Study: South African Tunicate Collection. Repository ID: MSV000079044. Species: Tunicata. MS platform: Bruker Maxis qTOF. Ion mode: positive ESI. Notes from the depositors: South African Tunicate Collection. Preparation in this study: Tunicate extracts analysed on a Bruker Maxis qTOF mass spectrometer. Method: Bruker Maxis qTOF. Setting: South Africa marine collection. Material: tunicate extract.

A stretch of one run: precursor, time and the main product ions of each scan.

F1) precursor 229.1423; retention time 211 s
102.996=0.04
105.073=0.04
140.067=0.06
145.930=0.05
149.062=0.07
157.085=0.06
163.016=0.13
186.029=0.09
209.158=0.04
224.286=0.05
229.141=1.00

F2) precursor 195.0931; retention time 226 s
105.073=0.05
111.985=0.04
155.979=0.05
169.071=0.05
177.060=0.04
178.065=0.13
179.057=0.03
193.087=0.05
193.158=0.06
195.093=1.00

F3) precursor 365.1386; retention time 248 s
148.020=0.04
156.135=0.05
182.190=1.00
183.151=0.18
183.194=0.12
184.195=0.06
185.116=0.05
186.187=0.04
205.130=0.12
223.055=0.09
232.960=0.04
281.079=0.07
322.905=0.04
365.141=0.11

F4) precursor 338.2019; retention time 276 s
134.853=0.47
155.980=0.49
173.103=0.46
264.930=0.50
269.080=0.33
293.172=0.86
294.164=0.40
331.216=0.67
338.203=1.00

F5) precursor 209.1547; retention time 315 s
105.035=0.12
108.084=0.13
122.096=0.24
124.077=0.17
126.093=0.12
136.083=0.10
152.083=0.11
178.156=0.11
179.101=0.22
187.093=0.09
194.129=0.15
207.174=0.25
207.196=0.20
209.154=1.00

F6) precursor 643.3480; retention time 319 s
161.083=0.07
243.155=0.07
295.189=0.10
333.165=1.00
334.170=0.41
335.175=0.14
343.216=0.07
353.169=0.08
361.027=0.07
401.130=0.07
465.282=0.23
487.259=0.12
533.308=0.07
557.307=0.10

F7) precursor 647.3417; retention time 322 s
333.170=0.12
334.173=0.04
335.172=0.03
336.175=0.02
337.108=0.03
337.257=0.02
387.208=0.02
413.262=0.02
467.300=0.02
487.266=0.06
489.245=0.02
589.301=0.03
629.331=0.02
647.341=1.00

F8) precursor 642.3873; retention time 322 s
153.088=0.18
181.097=0.15
197.124=0.12
209.115=0.17
333.165=1.00
334.169=0.40
335.188=0.12
411.250=0.14
430.259=0.14
447.274=0.17
465.283=0.60
467.296=0.13
487.265=0.14
608.346=0.13

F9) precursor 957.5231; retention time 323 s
647.339=1.00
648.343=0.50
649.342=0.11
953.616=0.04

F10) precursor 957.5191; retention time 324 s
159.090=0.03
466.301=0.03
488.291=0.10
518.200=0.04
647.338=1.00
648.344=0.41
649.338=0.18
650.336=0.04
957.520=0.03

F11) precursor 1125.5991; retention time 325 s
501.254=0.06
502.247=0.04
503.251=0.06
646.190=0.05
647.340=1.00
648.343=0.56
649.347=0.15
650.352=0.06

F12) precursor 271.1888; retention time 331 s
141.128=0.04
171.047=0.06
187.034=0.04
198.099=0.06
206.155=0.04
211.098=0.05
227.140=0.04
235.125=0.04
239.146=0.04
248.120=0.05
252.753=0.04
265.128=0.06
269.169=0.08
271.188=1.00

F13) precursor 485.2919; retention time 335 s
209.133=0.29
225.159=0.32
227.132=0.36
261.113=0.33
267.093=0.29
297.243=0.32
412.286=1.00
413.265=0.45
414.278=0.38
430.294=0.35
448.305=0.83
465.249=0.28
466.318=0.71
485.294=0.35

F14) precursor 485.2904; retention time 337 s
158.080=0.34
199.142=0.26
229.162=0.25
245.078=0.31
261.107=0.29
283.291=0.27
326.060=0.24
337.254=0.34
412.282=0.82
413.283=0.56
430.303=0.52
448.306=1.00
466.315=0.79
467.321=0.35

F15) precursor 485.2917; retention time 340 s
209.132=0.25
227.143=0.20
241.154=0.17
319.246=0.20
337.254=0.61
412.284=1.00
413.282=0.39
430.295=0.62
431.298=0.25
448.304=0.57
466.313=0.84
467.317=0.40
470.286=0.22
485.289=0.58

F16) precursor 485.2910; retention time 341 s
213.162=0.29
227.147=0.24
228.144=0.28
319.241=0.30
337.250=0.24
338.253=0.25
412.282=1.00
413.278=0.37
430.293=0.32
448.303=0.62
466.311=0.74
467.319=0.28
476.778=0.24
485.284=0.53

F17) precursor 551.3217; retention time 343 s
83.018=0.08
185.135=0.07
214.102=0.07
245.112=0.11
269.060=0.11
271.185=0.09
297.102=0.08
329.135=0.08
333.165=1.00
335.189=0.07
349.165=0.11
376.108=0.08
395.106=0.07
399.242=0.09

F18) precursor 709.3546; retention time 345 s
149.061=0.27
163.111=0.36
261.078=0.34
279.091=0.31
357.088=0.38
375.104=0.63
393.113=0.63
483.204=0.35
484.207=0.34
505.143=0.29
541.162=0.50
597.225=0.75
653.290=1.00
709.349=0.48

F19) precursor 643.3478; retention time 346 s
277.104=0.03
331.153=0.07
333.168=1.00
334.170=0.23
335.180=0.10
337.104=0.13

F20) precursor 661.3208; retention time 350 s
149.062=0.07
329.080=0.07
333.170=0.28
334.171=0.14
337.099=0.09
350.188=0.10
351.171=0.06
353.159=0.09
475.294=0.07
617.331=0.26
618.336=0.06
618.346=0.08
659.291=0.13
661.320=1.00

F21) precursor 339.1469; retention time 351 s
139.118=0.07
226.014=0.07
237.112=0.05
249.156=0.06
277.036=0.06
279.090=0.05
292.156=0.06
311.183=0.07
317.147=0.06
325.093=0.04
337.059=0.07
337.104=1.00
337.161=0.05
337.199=0.36

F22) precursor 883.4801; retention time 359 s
571.260=0.05
573.302=1.00
574.311=0.47
575.316=0.12

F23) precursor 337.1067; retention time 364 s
137.168=0.03
171.139=0.02
201.921=0.03
205.083=0.03
240.109=0.02
293.170=0.04
312.187=0.03
317.164=0.02
317.877=0.03
335.183=0.52
335.254=0.04
335.295=0.06
337.106=1.00

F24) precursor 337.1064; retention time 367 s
124.051=0.03
177.055=0.05
205.083=0.04
211.121=0.03
229.164=0.04
251.136=0.03
261.085=0.04
295.191=0.02
317.173=0.03
334.171=0.04
335.184=0.78
335.229=0.04
335.293=0.06
337.105=1.00

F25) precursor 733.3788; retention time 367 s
226.804=0.08
274.958=0.09
387.176=0.07
419.128=0.07
419.233=0.06
421.226=0.06
437.199=0.06
454.150=0.10
510.289=0.10
565.478=0.08
593.720=0.08
731.297=0.06
731.348=0.12
733.379=1.00

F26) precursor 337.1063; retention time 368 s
149.025=0.03
166.856=0.03
169.107=0.03
175.078=0.03
204.089=0.03
219.098=0.04
229.860=0.03
239.053=0.03
294.175=0.03
317.280=0.03
335.183=0.29
335.264=0.04
335.294=0.04
337.105=1.00

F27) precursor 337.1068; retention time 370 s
149.023=0.03
149.094=0.02
161.095=0.03
191.144=0.01
205.161=0.02
224.125=0.03
249.085=0.02
253.087=0.02
293.174=0.05
294.170=0.02
317.287=0.02
335.179=0.12
335.296=0.05
337.105=1.00

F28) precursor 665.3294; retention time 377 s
255.127=0.11
297.094=0.09
299.086=0.17
315.103=0.10
333.165=0.40
353.270=0.09
355.149=1.00
356.152=0.28
357.204=0.18
371.156=0.21
645.327=0.19
646.324=0.09
663.256=0.10
665.328=0.25

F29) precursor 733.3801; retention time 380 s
429.255=0.02
459.227=0.02
529.297=0.02
551.317=0.02
554.336=0.03
555.301=0.02
573.299=0.03
601.329=0.06
602.336=0.02
627.316=0.02
645.323=0.06
671.365=0.02
730.861=0.03
733.374=1.00

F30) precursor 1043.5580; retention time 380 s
733.376=1.00
734.380=0.39
735.381=0.18

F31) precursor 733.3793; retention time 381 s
184.072=0.03
257.189=0.04
277.178=0.03
333.170=0.06
354.158=0.03
429.195=0.04
441.258=0.08
553.336=0.04
555.287=0.06
601.337=0.10
646.320=0.04
730.256=0.03
730.871=0.05
733.377=1.00

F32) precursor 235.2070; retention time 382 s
105.068=0.15
108.079=0.25
122.076=0.10
122.096=0.30
124.078=0.18
125.084=0.11
150.126=0.09
177.089=0.24
184.053=0.15
190.063=0.10
217.164=0.13
233.079=0.10
233.190=0.20
235.206=1.00

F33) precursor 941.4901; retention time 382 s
175.151=0.06
238.067=0.06
333.170=0.13
334.173=0.04
337.105=0.14
527.301=0.09
610.313=0.04
631.306=1.00
632.306=0.59
633.314=0.19
770.284=0.06

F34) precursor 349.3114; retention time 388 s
105.068=0.06
121.064=0.06
183.078=0.09
208.132=0.09
237.176=0.08
301.731=0.08
302.139=0.07
311.114=0.06
311.152=0.06
332.303=0.06
334.129=0.07
343.131=0.09
347.222=0.11
349.309=1.00

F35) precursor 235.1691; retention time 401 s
96.097=0.19
109.083=0.24
122.095=0.29
124.072=0.16
147.116=0.18
177.113=0.15
179.108=0.22
180.114=0.15
191.086=0.17
191.141=0.31
219.137=0.19
220.204=0.16
233.191=0.28
235.167=1.00

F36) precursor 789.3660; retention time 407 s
124.124=0.07
303.154=0.07
439.249=0.10
498.232=0.08
527.261=0.06
528.304=0.06
555.202=0.06
555.301=0.05
613.301=0.06
631.317=0.06
657.316=0.10
685.354=0.09
785.427=0.10
789.364=1.00

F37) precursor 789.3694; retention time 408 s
176.112=0.08
215.107=0.05
359.250=0.06
597.299=0.06
609.331=0.05
614.295=0.05
631.293=0.06
658.325=0.12
685.341=0.11
686.342=0.05
701.318=0.09
702.332=0.05
732.338=0.07
789.362=1.00

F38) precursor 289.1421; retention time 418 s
143.089=0.29
149.097=0.41
151.113=0.47
156.075=0.29
175.113=0.42
177.127=0.26
238.068=0.30
246.096=0.23
247.127=0.74
259.150=0.28
271.201=0.31
287.161=0.81
287.208=0.27
289.141=1.00

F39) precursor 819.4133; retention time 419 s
126.056=0.06
127.075=0.06
184.074=0.09
324.152=0.06
335.149=0.07
377.169=0.06
527.282=0.06
638.361=0.07
660.329=0.06
685.341=0.06
687.383=0.10
688.376=0.08
817.399=0.46
819.410=1.00

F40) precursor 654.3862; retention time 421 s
197.162=0.04
334.128=0.05
337.104=1.00
338.106=0.30
339.111=0.08
343.235=0.06
425.238=0.10
439.247=0.05
513.284=0.06
527.295=0.13
549.306=0.09
619.342=0.08
637.352=0.15
638.358=0.06

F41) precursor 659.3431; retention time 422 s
343.223=0.02
347.195=0.02
412.247=0.03
437.230=0.03
439.244=0.05
483.233=0.02
509.287=0.02
510.286=0.03
527.296=0.36
528.301=0.07
529.305=0.03
571.293=0.04
573.327=0.02
659.339=1.00

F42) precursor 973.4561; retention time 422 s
337.103=0.15
337.196=0.05
527.302=0.08
659.339=1.00
660.341=0.46
661.350=0.13
662.341=0.04

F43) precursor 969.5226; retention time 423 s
337.105=0.09
337.201=0.04
527.300=0.10
528.309=0.05
637.354=0.04
659.341=1.00
660.343=0.42
661.345=0.12
662.351=0.03

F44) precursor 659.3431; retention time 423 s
289.121=0.03
330.172=0.03
337.102=0.08
421.239=0.03
439.244=0.08
440.253=0.06
501.252=0.03
527.297=0.40
528.303=0.13
529.303=0.07
571.286=0.02
597.337=0.03
656.337=0.03
659.340=1.00

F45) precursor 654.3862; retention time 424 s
121.100=0.09
161.060=0.09
337.105=1.00
338.108=0.32
341.202=0.09
407.224=0.09
443.241=0.14
457.261=0.07
461.256=0.07
527.299=0.26
532.293=0.09
619.343=0.16
637.358=0.48
638.357=0.09

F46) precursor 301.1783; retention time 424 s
107.086=0.07
121.111=0.09
137.102=0.06
144.095=0.07
171.124=0.08
212.121=0.08
228.857=0.07
239.171=0.08
279.086=0.11
285.179=0.08
290.116=0.07
299.162=0.41
299.212=0.17
301.177=1.00

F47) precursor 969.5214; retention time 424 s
334.164=0.07
337.102=0.04
439.247=0.04
511.183=0.05
527.297=0.14
528.286=0.04
528.318=0.04
637.343=0.06
638.349=0.06
659.339=1.00
660.340=0.52
661.346=0.11
691.269=0.05
967.440=0.05

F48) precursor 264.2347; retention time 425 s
109.096=0.12
126.093=0.13
136.085=0.12
149.025=0.08
197.120=0.08
198.945=0.08
207.176=0.09
219.171=0.09
245.189=0.08
246.159=0.09
249.183=0.11
253.170=0.08
262.212=0.08
264.233=1.00

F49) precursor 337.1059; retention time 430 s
126.097=0.03
139.101=0.03
199.973=0.03
209.063=0.03
221.118=0.04
227.209=0.03
236.777=0.03
244.897=0.03
249.158=0.03
264.241=0.03
297.229=0.03
335.183=0.04
335.259=0.08
337.104=1.00

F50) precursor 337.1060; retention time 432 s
131.088=0.03
147.080=0.03
175.070=0.03
200.007=0.04
245.230=0.03
285.219=0.03
297.126=0.03
301.220=0.06
317.206=0.03
318.260=0.03
335.180=0.04
335.222=0.05
335.254=0.04
337.104=1.00

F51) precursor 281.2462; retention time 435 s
149.023=0.18
150.091=0.13
152.107=0.24
154.120=0.12
181.159=0.12
210.111=0.12
224.127=1.00
225.129=0.29
245.223=0.17
269.919=0.12
279.153=0.21
279.188=0.22
279.230=0.42
281.247=0.29

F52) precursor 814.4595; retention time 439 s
269.116=0.17
381.242=0.16
389.223=0.17
399.245=0.18
407.224=0.16
425.229=0.16
531.306=0.19
619.344=0.52
620.343=0.26
637.359=1.00
638.361=0.30
659.331=0.23
686.346=0.21
687.367=0.62

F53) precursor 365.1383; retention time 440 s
124.079=0.04
147.080=0.03
163.106=0.03
184.071=0.05
219.142=0.05
251.082=0.04
287.072=0.03
305.175=0.03
342.719=0.04
348.260=0.05
349.229=0.06
362.308=0.03
365.135=1.00

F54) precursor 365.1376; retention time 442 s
147.075=0.04
160.065=0.03
163.119=0.03
176.016=0.04
207.011=0.03
243.093=0.03
247.115=0.03
262.214=0.03
325.034=0.04
327.139=0.03
327.245=0.04
345.164=0.03
363.258=0.05
365.136=1.00

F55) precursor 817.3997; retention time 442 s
184.075=0.07
272.135=0.06
439.239=0.07
473.163=0.06
579.290=0.08
597.288=0.10
637.355=0.05
684.844=0.05
685.357=0.16
686.361=0.05
687.364=0.13
773.406=0.06
815.385=0.08
817.396=1.00

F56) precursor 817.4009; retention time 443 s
184.073=0.06
313.272=0.07
345.172=0.04
347.218=0.05
352.254=0.05
445.243=0.04
562.370=0.07
597.308=0.10
642.308=0.04
659.343=0.11
660.350=0.08
685.354=0.22
814.459=0.06
817.396=1.00

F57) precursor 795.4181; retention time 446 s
184.072=0.27
381.240=0.35
425.235=0.39
443.242=0.23
513.287=0.26
531.291=0.23
601.337=0.20
619.345=1.00
620.352=0.51
637.356=0.62
638.354=0.21
665.356=0.32
777.401=0.16
795.417=0.23

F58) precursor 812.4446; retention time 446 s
109.065=0.11
225.160=0.09
235.144=0.11
399.249=0.17
425.234=0.10
597.301=0.31
619.344=0.21
620.347=0.14
637.356=0.11
659.334=0.11
685.355=0.53
686.351=0.11
810.582=0.10
812.441=1.00

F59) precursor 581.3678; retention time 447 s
149.003=0.08
169.076=0.07
171.903=0.09
206.097=0.06
301.146=0.11
312.194=0.10
321.130=0.11
337.104=0.15
365.134=0.11
433.175=0.06
439.228=0.07
449.773=0.07
578.384=0.06
581.366=1.00

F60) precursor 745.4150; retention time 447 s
135.052=0.05
184.074=0.07
261.111=0.05
337.109=0.04
359.138=0.04
359.258=0.04
403.255=0.05
407.178=0.05
425.224=0.07
619.345=0.07
629.317=0.09
662.830=0.05
717.373=0.06
745.412=1.00

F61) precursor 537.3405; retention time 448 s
107.093=0.10
199.091=0.10
221.116=0.09
233.101=0.08
255.133=0.08
281.244=0.11
293.208=0.13
295.222=0.10
307.105=0.09
333.158=0.09
335.227=0.09
517.367=0.11
535.264=0.13
537.340=1.00

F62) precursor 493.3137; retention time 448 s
127.035=0.07
142.056=0.10
184.073=0.11
203.137=0.12
235.168=0.48
236.174=0.14
257.149=0.14
281.243=0.07
283.096=0.08
289.162=0.07
289.216=0.10
296.232=0.07
367.689=0.07
493.315=1.00

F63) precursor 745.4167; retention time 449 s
184.075=0.04
187.143=0.03
262.098=0.04
281.069=0.04
365.145=0.03
398.715=0.04
405.262=0.04
429.210=0.03
570.311=0.05
585.330=0.08
586.333=0.04
629.321=0.03
743.400=0.03
745.410=1.00

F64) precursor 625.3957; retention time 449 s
199.091=0.08
235.171=0.18
256.140=0.06
265.179=0.06
266.245=0.07
333.163=0.22
337.106=0.07
365.132=0.19
367.180=0.08
391.214=0.06
395.216=0.07
397.719=0.06
622.411=0.06
625.392=1.00

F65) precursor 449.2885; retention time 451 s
203.147=0.06
214.217=0.07
215.217=0.09
217.158=0.15
235.170=0.19
256.921=0.06
274.097=0.06
337.158=0.06
402.182=0.06
414.669=0.06
418.676=0.06
446.390=0.06
447.248=0.06
449.287=1.00

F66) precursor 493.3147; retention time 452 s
155.106=0.05
179.108=0.04
184.073=0.34
235.170=0.40
236.174=0.11
257.153=0.08
276.172=0.05
281.245=0.15
282.251=0.07
283.297=0.04
308.142=0.06
381.190=0.06
491.348=0.04
493.313=1.00

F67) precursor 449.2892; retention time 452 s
155.065=0.05
171.098=0.08
176.983=0.05
179.106=0.09
203.147=0.05
217.158=0.05
241.121=0.06
241.251=0.09
269.213=0.05
305.167=0.06
437.268=0.06
446.319=0.10
447.275=0.07
449.289=1.00

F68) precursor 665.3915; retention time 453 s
243.102=0.27
269.118=0.26
270.125=0.20
329.206=0.21
407.221=0.21
425.229=0.42
426.239=0.24
444.239=0.20
461.254=0.32
531.291=0.23
559.327=0.25
647.382=0.43
648.378=0.19
665.386=1.00

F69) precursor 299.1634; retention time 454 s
107.027=0.02
123.115=0.03
145.020=0.02
149.093=0.03
166.972=0.02
251.234=0.04
257.150=0.06
257.249=0.02
267.188=0.02
279.230=0.03
282.281=0.03
297.192=0.03
297.318=0.02
299.162=1.00

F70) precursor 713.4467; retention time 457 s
170.099=0.03
184.072=0.07
233.199=0.02
313.263=0.03
315.186=0.03
377.210=0.02
415.204=0.03
421.237=0.03
439.708=0.03
440.297=0.02
709.489=0.05
710.502=0.03
711.366=0.02
713.444=1.00

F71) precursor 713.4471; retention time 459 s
141.055=0.05
184.071=0.09
203.107=0.06
302.135=0.05
337.102=0.06
453.269=0.05
485.266=0.05
494.797=0.05
515.144=0.05
559.822=0.05
580.057=0.05
580.867=0.05
594.317=0.05
713.446=1.00

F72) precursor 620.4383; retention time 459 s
133.083=0.10
165.086=0.15
184.073=0.09
233.189=0.27
277.215=0.10
279.085=0.10
295.221=0.18
300.271=0.09
333.166=0.16
343.226=0.10
365.138=0.18
603.408=0.37
604.406=0.11
620.436=1.00

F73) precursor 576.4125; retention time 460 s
121.064=0.11
133.085=0.09
147.079=0.13
233.192=0.16
277.216=0.22
300.168=0.10
301.141=0.33
317.192=0.09
318.219=0.09
365.144=0.07
447.257=0.16
559.381=0.58
560.385=0.09
576.411=1.00

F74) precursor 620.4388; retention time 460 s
184.074=0.20
233.187=0.16
277.213=0.16
300.268=0.21
341.228=0.19
343.223=0.16
365.138=0.77
366.139=0.20
407.220=0.15
513.280=0.13
603.408=0.28
604.425=0.28
605.422=0.14
620.438=1.00

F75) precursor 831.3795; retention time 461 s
161.141=0.03
184.074=0.05
359.182=0.03
586.266=0.04
603.269=0.03
631.273=0.03
667.353=0.04
668.348=0.03
727.361=0.09
728.370=0.05
729.360=0.06
771.365=0.05
827.433=0.04
831.376=1.00

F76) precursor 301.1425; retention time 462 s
125.063=0.06
179.088=0.06
183.082=0.06
241.256=0.07
245.073=0.06
257.728=0.07
259.168=0.09
282.276=0.08
297.212=0.08
299.165=0.13
299.202=0.20
299.235=0.06
299.346=0.09
301.141=1.00

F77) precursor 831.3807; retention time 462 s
184.077=0.04
365.139=0.03
481.258=0.04
585.263=0.05
591.316=0.04
631.277=0.09
632.265=0.04
667.343=0.07
668.351=0.03
727.369=0.08
728.368=0.06
771.356=0.03
829.554=0.03
831.375=1.00

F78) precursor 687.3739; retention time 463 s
365.136=0.08
366.129=0.02
421.228=0.02
439.248=0.08
440.251=0.04
501.240=0.02
527.298=0.29
528.296=0.11
529.305=0.03
555.327=0.05
556.336=0.04
571.285=0.04
599.318=0.04
687.372=1.00

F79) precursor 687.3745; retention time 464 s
333.162=0.04
365.136=0.09
421.230=0.06
439.244=0.13
457.260=0.05
509.285=0.04
527.294=0.30
528.298=0.14
529.312=0.03
555.326=0.05
556.334=0.04
571.283=0.03
599.316=0.04
687.372=1.00

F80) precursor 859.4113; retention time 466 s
161.136=0.08
184.074=0.12
351.222=0.07
459.271=0.08
491.203=0.11
519.271=0.07
555.298=0.10
659.302=0.09
667.333=0.08
688.374=0.09
707.872=0.09
755.408=0.16
756.399=0.08
859.405=1.00

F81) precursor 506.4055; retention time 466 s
104.106=0.17
153.095=0.06
184.072=0.10
249.183=0.08
251.197=0.07
252.203=0.06
273.155=0.06
280.236=0.06
281.249=0.09
299.175=0.07
301.138=0.10
445.266=0.06
504.343=0.07
506.405=1.00

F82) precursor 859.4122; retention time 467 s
151.079=0.08
184.076=0.07
323.148=0.06
366.141=0.06
405.265=0.06
429.230=0.06
504.342=0.09
527.274=0.06
555.293=0.07
658.302=0.08
659.320=0.06
755.395=0.13
856.547=0.09
859.406=1.00

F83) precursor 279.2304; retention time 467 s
149.023=1.00
150.027=0.11
168.028=0.12
263.239=0.05
279.230=0.09

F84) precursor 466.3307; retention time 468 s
125.137=0.08
155.008=0.12
173.020=0.23
210.199=0.10
257.154=0.09
326.334=0.08
335.191=0.09
351.269=0.07
361.163=0.07
393.045=0.07
423.286=0.65
424.288=0.15
448.320=0.44
466.327=1.00

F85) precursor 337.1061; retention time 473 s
109.103=0.04
126.135=0.05
132.103=0.05
135.117=0.06
137.059=0.05
260.189=0.06
280.230=0.04
294.182=0.05
317.244=0.06
319.259=0.05
335.125=1.00
335.181=0.04
335.225=0.07
337.103=0.66

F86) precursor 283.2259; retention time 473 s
123.117=0.05
126.064=0.07
179.138=0.06
184.121=0.07
207.106=0.07
221.187=0.07
243.181=0.10
263.238=0.08
265.250=0.09
267.236=0.05
268.293=0.06
281.245=0.19
281.253=0.11
283.224=1.00

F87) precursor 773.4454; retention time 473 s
147.099=0.08
184.072=0.12
185.075=0.12
301.138=0.11
460.271=0.08
461.272=0.09
461.336=0.10
466.329=0.16
508.373=0.08
529.296=0.08
613.368=0.12
629.313=0.08
771.487=0.50
773.443=1.00

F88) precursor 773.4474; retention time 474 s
184.072=0.10
185.082=0.04
251.136=0.05
309.144=0.05
355.156=0.05
460.271=0.08
463.268=0.07
476.246=0.05
527.269=0.08
589.286=0.05
629.326=0.08
746.422=0.05
771.492=0.30
773.444=1.00

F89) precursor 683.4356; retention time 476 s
143.077=0.07
184.074=0.05
279.157=0.04
303.166=0.05
323.190=0.05
333.171=0.04
365.125=0.05
373.236=0.05
385.227=0.05
397.275=0.06
426.343=0.04
508.371=0.05
527.842=0.05
683.433=1.00

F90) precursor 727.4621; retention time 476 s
184.073=0.28
292.227=0.08
301.143=0.06
353.210=0.09
392.158=0.07
421.225=0.07
449.251=0.10
454.807=0.07
485.255=0.06
583.508=0.10
588.334=0.07
719.833=0.07
723.515=0.10
727.458=1.00

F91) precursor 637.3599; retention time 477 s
107.089=0.25
121.069=0.31
149.096=0.39
185.132=0.26
269.117=0.35
270.122=0.39
389.236=0.27
425.228=0.76
443.247=0.40
531.297=0.37
619.348=0.57
634.448=0.32
635.451=0.40
637.359=1.00
